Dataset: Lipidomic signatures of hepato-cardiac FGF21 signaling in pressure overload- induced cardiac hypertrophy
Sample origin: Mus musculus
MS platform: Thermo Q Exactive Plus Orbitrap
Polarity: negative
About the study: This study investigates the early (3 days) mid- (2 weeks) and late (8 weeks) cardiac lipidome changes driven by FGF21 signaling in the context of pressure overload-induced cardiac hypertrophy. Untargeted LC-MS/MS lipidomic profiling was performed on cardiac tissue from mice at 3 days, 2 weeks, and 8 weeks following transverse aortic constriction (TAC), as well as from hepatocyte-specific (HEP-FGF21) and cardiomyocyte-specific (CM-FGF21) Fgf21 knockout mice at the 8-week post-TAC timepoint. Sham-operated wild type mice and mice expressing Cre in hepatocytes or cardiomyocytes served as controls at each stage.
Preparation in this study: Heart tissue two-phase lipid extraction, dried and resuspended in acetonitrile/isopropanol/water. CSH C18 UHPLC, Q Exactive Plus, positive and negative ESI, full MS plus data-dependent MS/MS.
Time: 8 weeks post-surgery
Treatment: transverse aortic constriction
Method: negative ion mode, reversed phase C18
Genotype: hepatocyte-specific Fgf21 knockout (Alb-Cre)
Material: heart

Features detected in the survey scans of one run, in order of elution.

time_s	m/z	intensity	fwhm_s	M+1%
723	966.576	7.5e4	14	68
723	182.918	8.8e4	93	-
724	790.577	1.2e5	10	45
724	931.623	8.7e4	12	66
725	875.687	3.1e5	14	56
725	636.558	9.8e4	11	-
725	834.636	9.6e4	15	56
728	757.624	7.9e4	9	-
728	857.677	6.9e4	14	59
728	244.904	6.5e4	6	-
729	178.858	1.3e5	7	-
731	803.581	1.2e5	13	-
731	849.672	1.4e5	14	48
732	176.858	7.6e4	10	-
734	754.577	6.2e4	9	-
735	186.887	2.6e5	210	-
736	222.878	3.4e5	207	-
736	790.598	6.1e4	18	-
736	184.889	3.9e5	209	-
736	338.858	2.3e5	119	-
736	289.012	5.9e4	57	-
737	820.608	1.0e5	15	-
739	216.853	1.9e5	115	-
739	176.858	8.1e4	8	-
739	366.807	6.9e4	29	-
740	1185.737	2.2e5	24	82
741	178.858	1.7e5	8	-
741	195.854	6.4e4	74	-
742	197.851	8.8e4	25	-
742	918.661	7.1e4	24	51
743	247.892	1.9e5	78	-
743	218.877	1.2e5	4	-
743	206.972	9.3e4	32	-
743	222.874	5.9e4	16	-
744	176.858	6.9e4	6	-
744	245.903	6.8e4	47	-
745	160.885	1.9e5	214	-
745	218.877	1.2e5	6	-
745	892.645	6.7e4	21	81
745	178.977	6.5e4	27	-
746	796.587	7.3e4	11	-
748	740.561	1.2e5	12	-
748	212.997	7.0e4	17	-
749	332.856	2.2e5	116	-
749	219.878	2.1e5	209	-
749	274.896	8.8e4	114	-
749	210.848	7.7e4	37	-
750	245.824	4.2e5	119	-
750	333.857	3.7e5	117	-
750	220.877	2.5e5	207	-
750	304.866	1.2e5	114	-
750	741.564	6.4e4	10	-
753	816.613	1.2e5	19	46
753	176.858	7.3e4	9	-
753	848.631	6.1e4	27	-
754	330.858	3.3e5	65	-
754	215.845	7.3e4	110	-
755	176.858	7.7e4	4	-
756	950.508	1.1e5	11	-
756	951.506	2.9e5	13	48
756	198.864	2.1e5	116	-
756	609.558	1.6e5	15	48
756	839.619	1.3e5	14	-
756	844.596	1.1e5	18	42
757	902.502	1.7e5	15	65
757	861.594	1.0e5	15	-
757	243.953	8.6e4	23	-
758	178.858	1.8e5	16	-
758	723.536	7.0e4	16	-
758	238.932	5.9e4	95	-
758	844.664	3.7e5	19	36
758	846.624	3.2e5	31	52
758	870.564	1.0e5	14	66
758	840.622	7.0e4	18	-
758	230.988	6.0e4	16	-
758	183.855	5.9e4	31	-
759	242.823	4.2e5	121	-
759	161.893	3.8e5	35	-
759	860.591	2.7e5	15	-
759	843.593	2.0e5	16	-
759	302.865	9.5e4	101	-
759	763.604	9.5e4	15	-
759	473.283	8.9e4	14	-
759	276.992	6.6e4	22	-
760	1141.844	6.8e4	11	70
760	212.997	6.3e4	8	-
760	300.866	6.1e4	62	-
760	258.901	3.0e5	119	-
760	163.887	2.0e5	209	-
761	245.816	8.2e4	112	-
762	308.998	5.9e4	24	-
763	210.848	9.1e4	13	-
763	171.019	6.6e4	17	-
763	178.858	1.5e5	4	-
763	259.901	7.5e4	106	-
763	243.815	6.0e4	34	-
764	212.997	5.9e4	9	-
764	249.826	5.9e4	52	-
765	298.867	7.8e4	113	-
766	335.857	2.4e5	115	-
766	218.877	1.3e5	18	-
766	176.858	1.0e5	11	-
766	884.640	6.8e4	13	-
766	303.866	6.5e4	50	-
767	164.894	3.7e5	33	-
767	202.856	1.1e5	115	-
767	624.558	2.4e5	11	-
768	334.856	4.1e5	118	-
769	301.866	1.0e5	47	-
770	641.548	6.4e4	9	-
770	625.561	1.1e5	13	-
770	180.972	9.7e4	19	-
772	248.826	4.3e5	119	-
772	218.877	1.5e5	7	-
772	221.878	1.4e5	207	-
772	247.824	1.4e5	86	-
772	240.911	1.1e5	114	-
772	244.829	6.8e4	115	-
772	366.807	8.7e4	16	-
772	176.858	7.1e4	6	-
773	161.893	3.1e5	3	-
774	184.863	7.8e4	15	-
777	178.858	1.4e5	16	-
777	341.885	1.3e5	29	-
777	236.841	9.0e4	25	-
778	176.858	7.6e4	10	-
778	656.584	1.5e5	6	48
778	190.858	1.1e5	25	-
779	218.877	1.1e5	6	-
779	206.878	1.0e5	16	-
780	219.875	2.1e5	27	-
780	173.881	1.1e5	25	-
780	195.854	7.5e4	29	-
781	177.907	6.3e4	28	-
781	792.613	3.0e5	30	45
781	844.664	3.0e5	8	-
781	311.164	2.3e5	17	-
781	712.566	9.2e4	6	-
781	313.165	8.7e4	17	-
781	732.556	7.8e4	5	-
781	247.899	6.5e4	12	-
781	341.196	6.3e4	21	-
782	171.884	3.8e5	27	-
782	197.906	8.6e4	10	-
782	356.999	8.1e4	16	-
782	803.629	6.9e4	10	-
783	818.629	3.1e5	9	54
783	216.879	2.2e5	206	-
783	205.877	1.4e5	64	-
783	201.879	1.2e5	28	-
783	152.910	7.4e4	12	-
783	245.004	7.4e4	18	-
783	303.008	7.3e4	9	-
783	337.206	6.4e4	16	-
783	329.003	6.1e4	14	-
784	858.624	5.9e4	8	-
785	325.181	2.2e5	14	-
785	204.878	1.5e5	34	-
785	293.180	1.2e5	22	-
785	249.892	1.1e5	11	-
785	321.018	9.1e4	8	-
785	877.489	8.7e4	6	-
785	192.855	7.7e4	29	-
785	336.993	6.1e4	8	-
786	820.587	2.2e5	4	-
786	207.878	2.0e5	63	-
786	814.642	1.8e5	4	-
786	790.540	1.3e5	8	-
786	1211.751	8.7e4	10	84
786	691.042	7.5e4	6	-
786	279.006	7.0e4	15	-
786	236.995	6.2e4	17	-
786	601.031	5.9e4	11	-
787	758.571	3.5e5	6	38
787	178.858	2.6e5	6	-
787	667.564	2.5e5	4	-
787	878.593	2.1e5	10	50
787	872.684	1.8e5	4	-
787	819.661	1.6e5	5	45
787	850.561	1.5e5	10	58
787	833.612	1.1e5	11	-
787	209.880	8.6e4	40	-
787	353.025	7.6e4	37	-
787	583.040	7.1e4	15	-
787	363.009	6.3e4	5	-
788	846.668	2.5e5	4	-
788	868.644	1.7e5	6	54
788	796.587	1.1e5	5	-
788	894.660	9.7e4	6	-
788	872.640	9.7e4	12	-
788	203.877	8.2e4	31	-
788	284.997	6.8e4	12	-
788	828.487	6.2e4	5	-
789	176.858	1.4e5	7	-
789	210.848	1.3e5	19	-
789	162.887	9.7e4	11	-
789	245.004	8.1e4	29	-
789	163.888	7.8e4	12	-
789	365.025	7.7e4	85	-
789	547.022	7.4e4	16	-
789	255.026	6.4e4	12	-
789	615.046	6.2e4	15	-
789	196.878	6.0e4	32	-
789	397.031	5.9e4	23	-
790	971.654	4.1e5	5	61
790	847.648	3.4e5	4	-
790	1006.606	3.3e5	4	64
790	473.283	3.2e5	10	28
790	797.643	2.7e5	4	-
790	1005.606	1.9e5	3	-
790	925.663	1.5e5	4	-
790	481.333	1.4e5	11	-
790	161.888	1.0e5	16	-
790	235.145	1.0e5	20	-
790	704.561	9.9e4	4	-
790	447.027	7.2e4	16	-
790	391.003	6.2e4	17	-
790	175.087	6.1e4	15	-
791	709.647	2.6e5	8	48
791	934.655	2.0e5	4	-
791	701.584	1.7e5	10	38
791	878.502	1.7e5	5	-
791	723.536	1.3e5	14	-
791	815.563	1.2e5	17	-
791	1007.898	1.1e5	5	-
791	359.014	9.1e4	9	-
791	389.006	7.0e4	80	-
791	527.035	6.0e4	8	-
791	159.084	6.0e4	11	-
792	1044.857	4.0e5	11	76
792	1141.844	2.7e5	14	111
792	626.548	2.5e5	7	46
792	598.517	1.9e5	7	35
792	150.888	1.9e5	14	-
792	735.581	1.8e5	7	-
792	743.595	1.3e5	6	-
792	718.575	1.3e5	12	-
792	152.885	1.1e5	8	-
792	760.585	1.1e5	7	-
792	230.988	7.3e4	29	-
792	399.027	6.7e4	10	-
793	980.590	3.4e5	7	61
793	899.647	3.2e5	4	38
793	979.591	2.7e5	7	-
793	455.014	9.3e4	21	-
793	445.032	8.5e4	20	-
793	695.505	8.3e4	9	-
793	557.025	7.0e4	21	-
793	445.012	6.6e4	46	-
793	517.031	6.0e4	21	-
794	844.643	1.8e5	7	-
794	863.687	1.8e5	4	56
794	235.108	1.2e5	16	-
794	643.040	1.0e5	5	-
794	265.011	8.3e4	120	-
794	1111.847	8.2e4	5	-
794	593.044	8.1e4	71	-
794	565.049	7.6e4	38	-
794	816.564	6.7e4	9	-
794	228.135	6.0e4	12	-
795	429.037	6.8e4	30	-
795	367.021	6.3e4	19	-
795	515.052	6.2e4	29	-
795	198.998	6.1e4	9	-
795	195.007	6.0e4	14	-
796	230.988	8.0e4	17	-
796	851.614	8.0e4	6	-
796	850.610	7.8e4	6	-
796	559.041	6.8e4	20	-
796	800.618	6.7e4	5	-
796	877.630	2.1e5	7	62
796	405.017	1.1e5	68	-
796	437.023	9.6e4	71	-
796	267.006	9.5e4	18	-
796	349.013	8.3e4	31	-
796	495.029	8.0e4	26	-
796	477.018	7.4e4	14	-
796	358.996	7.4e4	10	-
796	515.015	7.1e4	27	-
796	431.016	6.4e4	11	-
796	413.026	6.0e4	21	-
797	210.848	2.1e5	7	-
797	176.858	1.7e5	23	-
797	854.502	1.3e5	3	-
797	832.610	1.2e5	14	-
797	369.000	8.8e4	22	-
797	212.997	8.7e4	20	-
797	883.692	8.4e4	4	-
797	974.616	8.0e4	6	-
797	605.063	7.2e4	4	-
797	399.010	6.9e4	17	-
797	607.059	6.2e4	23	-
798	886.656	4.1e5	7	48
798	291.007	1.2e5	176	-
798	211.849	1.2e5	23	-
798	236.995	8.4e4	29	-
798	501.036	8.0e4	173	-
798	321.018	7.7e4	13	-
798	224.995	7.3e4	156	-
798	483.045	7.2e4	24	-
798	381.020	7.2e4	30	-
798	623.054	7.1e4	45	-
798	625.050	7.0e4	53	-
798	212.845	6.7e4	16	-
798	685.051	6.5e4	7	-
798	205.009	6.3e4	22	-
798	555.029	6.2e4	7	-
798	647.053	6.0e4	39	-
798	397.031	6.0e4	9	-
799	816.593	2.0e5	4	-
799	774.545	8.3e4	30	-
799	573.037	8.2e4	11	-
799	191.082	7.5e4	38	-
799	332.998	7.3e4	88	-
799	417.017	7.2e4	62	-
799	545.042	6.4e4	4	-
799	367.004	6.2e4	4	-
799	633.037	6.1e4	29	-
799	423.008	5.9e4	16	-
800	1187.752	3.4e5	7	71
800	483.009	7.0e4	60	-
801	846.603	3.4e5	5	-
801	194.988	7.2e4	26	-
801	657.056	7.0e4	32	-
801	851.564	6.7e4	19	-
802	293.179	8.3e4	4	-
802	335.014	7.2e4	13	-
802	171.019	6.0e4	29	-
803	242.906	3.4e5	17	-
803	218.877	1.3e5	11	-
803	910.656	9.5e4	6	-
803	641.045	7.0e4	25	-
803	591.048	6.0e4	26	-
803	266.151	5.9e4	16	-
804	201.879	1.6e5	16	-
804	190.858	1.1e5	12	-
804	487.020	1.1e5	21	-
804	198.864	9.3e4	12	-
804	726.582	8.7e4	10	-
804	184.858	8.3e4	25	-
804	597.056	6.1e4	40	-
805	804.593	2.9e5	7	-
805	210.848	1.4e5	4	-
806	912.671	1.8e5	8	60
807	804.580	3.2e5	6	-
807	876.679	8.5e4	10	-
807	363.009	5.9e4	13	-
808	654.561	2.8e5	4	-
808	188.997	9.2e4	99	-
808	173.881	8.2e4	11	-
808	315.008	7.4e4	56	-
808	267.006	7.2e4	28	-
808	177.907	6.5e4	31	-
809	247.892	3.5e5	13	-
809	217.878	2.9e5	12	-
809	848.619	2.8e5	5	58
809	451.039	7.5e4	40	-
809	197.906	6.0e4	7	-
810	171.884	2.0e5	11	-
810	246.895	1.2e5	12	-
810	219.875	1.1e5	11	-
811	907.695	1.0e5	6	66
812	713.621	1.2e5	9	54
812	413.026	6.1e4	20	-
813	959.654	3.7e5	7	70
813	835.648	3.1e5	6	54
813	785.658	3.0e5	5	37
813	994.607	1.9e5	6	59
813	913.663	1.6e5	7	-
813	993.607	1.4e5	6	-
813	743.636	8.2e4	8	-
813	726.637	8.1e4	11	-
813	731.622	7.7e4	10	-
813	827.599	7.1e4	11	-
813	1111.847	6.9e4	5	-
813	537.018	6.3e4	42	-
813	840.623	6.2e4	7	-
814	877.703	3.0e5	6	70
814	637.590	2.9e5	11	42
814	824.613	8.7e4	14	-
814	1046.864	8.5e4	8	-
814	182.986	8.3e4	82	-
814	748.613	8.0e4	6	-
814	751.567	6.9e4	6	-
814	230.988	6.8e4	9	-
814	710.651	6.7e4	7	-
814	483.046	6.4e4	8	-
814	499.041	5.9e4	12	-
814	627.552	5.9e4	9	-
815	856.623	3.6e5	4	44
815	503.016	6.1e4	15	-
816	652.590	3.9e5	5	-
816	874.655	1.4e5	9	62
816	654.580	1.3e5	8	56
816	212.997	7.9e4	53	-
818	1024.738	7.5e4	4	-
818	180.972	6.3e4	17	-
819	199.850	2.8e5	7	-
819	727.621	1.4e5	3	-
819	629.025	6.4e4	11	-
